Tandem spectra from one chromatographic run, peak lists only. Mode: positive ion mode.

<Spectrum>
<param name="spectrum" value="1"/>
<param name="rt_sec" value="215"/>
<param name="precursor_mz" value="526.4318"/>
<mz>184.0760 125.0024 86.0986 524.3740 104.1098 327.2062 89.0615 133.0918 341.3105 81.0741</mz>
<abundance>100 65 40 37 30 30 28 25 14 11</abundance>
</Spectrum>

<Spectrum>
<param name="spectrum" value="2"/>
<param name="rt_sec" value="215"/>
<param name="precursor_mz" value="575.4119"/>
<mz>184.0762 575.4133 86.0989 125.0013 104.1101 83.0496 81.0745 339.2963 294.3127</mz>
<abundance>100 98 38 28 15 6 6 4 4</abundance>
</Spectrum>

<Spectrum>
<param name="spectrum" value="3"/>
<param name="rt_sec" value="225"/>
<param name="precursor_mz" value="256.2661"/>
<mz>256.2675 88.0790 102.0907 173.0816 95.0887 116.1128 189.0008 130.1267 183.0852 111.1014</mz>
<abundance>100 17 10 6 5 5 5 4 4 4</abundance>
</Spectrum>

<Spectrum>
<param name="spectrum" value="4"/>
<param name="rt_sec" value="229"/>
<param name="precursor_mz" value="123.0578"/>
<mz>80.0515 123.0574 96.0467 78.0376 83.0639</mz>
<abundance>100 78 27 15 8</abundance>
</Spectrum>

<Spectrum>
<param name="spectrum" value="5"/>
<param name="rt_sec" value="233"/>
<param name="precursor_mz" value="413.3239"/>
<mz>413.3257 86.1010 286.2223 104.1096 138.0600 178.1315 125.0057 107.0885 240.1051 77.0412</mz>
<abundance>100 13 13 11 11 11 10 10 10 10</abundance>
</Spectrum>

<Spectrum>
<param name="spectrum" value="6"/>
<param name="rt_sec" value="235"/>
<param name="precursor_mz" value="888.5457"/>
<mz>184.0753 86.0992 125.0019 185.0796</mz>
<abundance>100 20 15 6</abundance>
</Spectrum>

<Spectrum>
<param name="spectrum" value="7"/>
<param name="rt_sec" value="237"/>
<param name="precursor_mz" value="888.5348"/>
<mz>184.0757 86.0988 125.0021 185.0789</mz>
<abundance>100 18 14 7</abundance>
</Spectrum>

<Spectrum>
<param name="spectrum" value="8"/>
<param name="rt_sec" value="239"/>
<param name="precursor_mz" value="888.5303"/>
<mz>184.0753 86.0992 125.0020 185.0784</mz>
<abundance>100 18 11 7</abundance>
</Spectrum>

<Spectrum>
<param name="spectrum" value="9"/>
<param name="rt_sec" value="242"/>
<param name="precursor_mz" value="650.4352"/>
<mz>184.0754 86.0988 125.0013 185.0787</mz>
<abundance>100 31 13 7</abundance>
</Spectrum>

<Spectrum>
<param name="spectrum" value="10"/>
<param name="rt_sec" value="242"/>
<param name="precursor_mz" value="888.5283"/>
<mz>184.0753 86.0992 125.0021 185.0785</mz>
<abundance>100 18 10 9</abundance>
</Spectrum>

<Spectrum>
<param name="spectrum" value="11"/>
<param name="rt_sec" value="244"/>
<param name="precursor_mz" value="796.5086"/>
<mz>184.0751 86.0997 125.0023 185.0802 796.5120</mz>
<abundance>100 20 20 6 4</abundance>
</Spectrum>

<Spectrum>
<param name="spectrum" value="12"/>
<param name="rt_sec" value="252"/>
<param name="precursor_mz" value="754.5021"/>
<mz>184.0756 86.0989 125.0016 185.0787</mz>
<abundance>100 22 20 6</abundance>
</Spectrum>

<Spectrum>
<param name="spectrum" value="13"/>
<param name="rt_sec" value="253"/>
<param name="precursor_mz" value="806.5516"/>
<mz>184.0752 86.0988 125.0018 185.0780</mz>
<abundance>100 20 13 7</abundance>
</Spectrum>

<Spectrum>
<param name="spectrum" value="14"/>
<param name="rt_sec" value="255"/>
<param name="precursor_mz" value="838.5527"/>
<mz>184.0757 86.0991 125.0022 185.0800</mz>
<abundance>100 23 17 6</abundance>
</Spectrum>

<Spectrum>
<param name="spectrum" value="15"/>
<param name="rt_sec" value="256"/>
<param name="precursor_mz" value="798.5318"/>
<mz>184.0755 86.0993 125.0022 185.0792</mz>
<abundance>100 21 14 6</abundance>
</Spectrum>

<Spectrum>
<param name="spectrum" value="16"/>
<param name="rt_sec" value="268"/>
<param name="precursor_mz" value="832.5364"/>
<mz>184.0759 86.0996 125.0021 185.0775</mz>
<abundance>100 20 18 5</abundance>
</Spectrum>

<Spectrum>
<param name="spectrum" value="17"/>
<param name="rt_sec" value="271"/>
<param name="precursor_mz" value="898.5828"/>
<mz>184.0757 86.0991 125.0019 185.0800</mz>
<abundance>100 15 12 6</abundance>
</Spectrum>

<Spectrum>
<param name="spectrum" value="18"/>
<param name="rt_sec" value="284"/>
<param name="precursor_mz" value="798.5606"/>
<mz>184.0756 86.0993 125.0021 185.0785</mz>
<abundance>100 22 15 4</abundance>
</Spectrum>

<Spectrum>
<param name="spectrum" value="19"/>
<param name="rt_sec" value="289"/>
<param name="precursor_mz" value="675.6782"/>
<mz>184.0752 338.3456 125.0034 86.0986 83.0881 339.3485 321.3214 95.0877 93.0717 81.0725</mz>
<abundance>100 75 32 28 20 15 15 14 12 12</abundance>
</Spectrum>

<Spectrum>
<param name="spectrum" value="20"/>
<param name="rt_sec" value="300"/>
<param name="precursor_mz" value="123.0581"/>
<mz>123.0561 80.0538 81.0751 78.0363 107.0723 83.0644 97.0475</mz>
<abundance>100 47 33 23 19 18 15</abundance>
</Spectrum>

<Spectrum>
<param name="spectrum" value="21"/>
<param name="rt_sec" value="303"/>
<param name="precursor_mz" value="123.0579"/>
<mz>123.0595 80.0524 78.0374 79.9393 83.0646</mz>
<abundance>100 40 16 10 9</abundance>
</Spectrum>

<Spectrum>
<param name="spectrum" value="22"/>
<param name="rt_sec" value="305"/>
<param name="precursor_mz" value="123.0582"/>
<mz>123.0594 80.0530 107.0581 78.0339 96.0458 82.0701</mz>
<abundance>100 66 10 9 9 7</abundance>
</Spectrum>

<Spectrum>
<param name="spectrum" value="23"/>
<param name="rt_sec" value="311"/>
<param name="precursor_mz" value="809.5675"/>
<mz>184.0755 86.0990 125.0021 185.0791</mz>
<abundance>100 18 15 7</abundance>
</Spectrum>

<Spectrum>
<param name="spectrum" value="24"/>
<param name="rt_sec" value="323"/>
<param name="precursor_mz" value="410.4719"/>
<mz>410.4739 86.1018 125.0014 184.0765 98.9863 151.0414 91.0566 186.2161 81.0724 149.0984</mz>
<abundance>100 17 11 8 7 7 6 6 5 5</abundance>
</Spectrum>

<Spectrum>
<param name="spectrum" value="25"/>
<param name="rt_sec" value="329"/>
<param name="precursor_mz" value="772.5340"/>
<mz>184.0753 86.0991 125.0024 81.0726 385.2755 185.0811 79.0574 119.0890 117.0717 95.0875</mz>
<abundance>100 19 14 9 9 9 8 6 5 5</abundance>
</Spectrum>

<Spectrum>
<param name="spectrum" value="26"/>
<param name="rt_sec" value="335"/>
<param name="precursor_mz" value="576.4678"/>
<mz>105.0038 184.0749 531.4058 77.0073 85.1039 532.4128 125.0016 345.2105 123.0144 86.1038</mz>
<abundance>100 44 36 21 15 13 12 11 9 8</abundance>
</Spectrum>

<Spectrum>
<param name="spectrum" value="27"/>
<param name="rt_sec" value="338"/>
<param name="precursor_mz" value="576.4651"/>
<mz>105.0030 184.0751 531.4081 77.0088 125.0016 345.2177 86.0990 79.0062 532.4150 533.4169</mz>
<abundance>100 49 39 30 20 11 10 9 8 6</abundance>
</Spectrum>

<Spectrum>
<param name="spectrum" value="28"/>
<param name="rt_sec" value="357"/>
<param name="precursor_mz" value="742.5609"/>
<mz>184.0754 86.0995 125.0018 601.5178 185.0789</mz>
<abundance>100 21 20 6 6</abundance>
</Spectrum>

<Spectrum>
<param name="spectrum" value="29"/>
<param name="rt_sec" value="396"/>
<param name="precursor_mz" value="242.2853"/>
<mz>242.2881 85.1044 124.0518 111.0961 130.0314</mz>
<abundance>100 19 14 13 12</abundance>
</Spectrum>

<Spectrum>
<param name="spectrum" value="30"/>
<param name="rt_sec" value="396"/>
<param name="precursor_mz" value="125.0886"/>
<mz>83.0638 123.0568 82.8679</mz>
<abundance>100 40 12</abundance>
</Spectrum>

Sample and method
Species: Mus musculus
Instrument: maXis
Sample: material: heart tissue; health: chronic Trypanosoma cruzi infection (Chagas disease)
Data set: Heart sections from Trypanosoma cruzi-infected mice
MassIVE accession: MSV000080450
